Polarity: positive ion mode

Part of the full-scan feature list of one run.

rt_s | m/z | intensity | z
150 | 760.882 | 2.5e4 | 2
150 | 174.021 | 1.8e4 | -
150 | 779.855 | 1.4e4 | 2
150 | 352.219 | 1.1e4 | 2
150 | 771.869 | 9.7e3 | 2
150 | 480.487 | 9.0e3 | 2
150 | 514.913 | 6.5e3 | 3
150 | 399.918 | 5.7e3 | -
150 | 438.912 | 1.7e4 | 3
150 | 480.739 | 8.9e3 | 2
151 | 269.126 | 1.5e4 | 1
151 | 344.180 | 5.7e3 | -
151 | 213.986 | 4.7e4 | -
151 | 241.981 | 3.4e4 | -
151 | 316.054 | 2.3e4 | -
151 | 198.940 | 1.7e4 | -
151 | 120.080 | 9.6e3 | -
151 | 273.955 | 8.8e3 | -
151 | 231.907 | 8.3e3 | -
151 | 167.012 | 1.3e4 | -
151 | 380.222 | 1.1e4 | -
151 | 391.727 | 1.0e4 | 2
151 | 585.374 | 7.5e3 | -
152 | 510.585 | 6.0e4 | 3
152 | 765.366 | 9.4e3 | 2
152 | 392.678 | 7.7e3 | 2
152 | 396.871 | 1.1e4 | 3
152 | 295.127 | 1.1e4 | -
152 | 156.041 | 8.1e3 | -
152 | 523.231 | 7.4e3 | 3
152 | 508.972 | 6.0e3 | 3
153 | 560.257 | 9.4e3 | 3
153 | 820.901 | 8.0e3 | 2
153 | 405.226 | 7.0e3 | 3
153 | 349.184 | 5.2e4 | 1
153 | 327.201 | 2.6e4 | 1
153 | 344.226 | 1.7e4 | -
153 | 81.522 | 6.6e3 | -
154 | 481.222 | 1.4e4 | 2
154 | 653.325 | 1.3e4 | 1
154 | 346.142 | 6.1e3 | -
154 | 547.760 | 1.7e4 | 2
154 | 378.157 | 7.2e3 | 3
155 | 463.909 | 4.2e4 | 3
155 | 695.360 | 1.2e4 | 2
155 | 476.557 | 6.6e3 | 3
155 | 543.965 | 6.5e3 | 3
155 | 526.293 | 3.4e4 | -
155 | 526.046 | 3.1e4 | 2
155 | 358.197 | 2.7e4 | -
155 | 450.762 | 1.2e4 | 2
155 | 527.040 | 8.2e3 | 2
155 | 701.054 | 8.1e3 | 3
155 | 372.218 | 7.8e3 | 2
155 | 578.795 | 7.6e3 | 2
155 | 421.242 | 7.4e3 | -
155 | 526.798 | 7.4e3 | -
155 | 279.096 | 6.6e3 | -
155 | 546.524 | 5.8e3 | 2
155 | 472.288 | 1.1e4 | 2
155 | 546.780 | 6.7e3 | -
156 | 583.279 | 5.3e4 | 2
156 | 401.835 | 1.6e4 | 3
156 | 627.996 | 7.8e3 | -
156 | 435.182 | 7.5e3 | -
156 | 452.729 | 2.7e4 | 2
156 | 710.365 | 1.3e4 | -
156 | 709.651 | 8.7e3 | 1
156 | 660.775 | 8.1e3 | -
156 | 660.918 | 8.1e3 | -
156 | 770.567 | 7.5e3 | 2
156 | 627.830 | 7.1e3 | 3
156 | 709.936 | 2.7e4 | -
156 | 710.079 | 2.7e4 | -
156 | 709.795 | 2.0e4 | -
156 | 710.221 | 2.0e4 | -
156 | 828.090 | 1.9e4 | 2
156 | 828.256 | 1.8e4 | -
156 | 828.422 | 1.4e4 | -
156 | 621.320 | 9.5e3 | -
156 | 621.450 | 8.3e3 | -
156 | 770.737 | 7.7e3 | -
156 | 442.867 | 7.5e3 | 3
156 | 621.571 | 7.2e3 | -
156 | 710.509 | 6.7e3 | -
157 | 448.188 | 5.0e4 | 3
157 | 671.779 | 1.5e4 | 2
157 | 460.839 | 9.5e3 | 3
157 | 442.861 | 7.7e3 | 1
157 | 663.792 | 7.2e3 | -
157 | 745.415 | 2.0e4 | 1
157 | 399.522 | 1.2e4 | 3
157 | 516.288 | 1.2e4 | -
157 | 392.187 | 9.6e3 | -
157 | 403.893 | 6.2e3 | -
157 | 373.216 | 8.1e3 | -
158 | 383.898 | 8.2e3 | 3
158 | 575.340 | 6.8e3 | 2
158 | 457.051 | 6.3e3 | -
158 | 570.803 | 5.8e3 | -
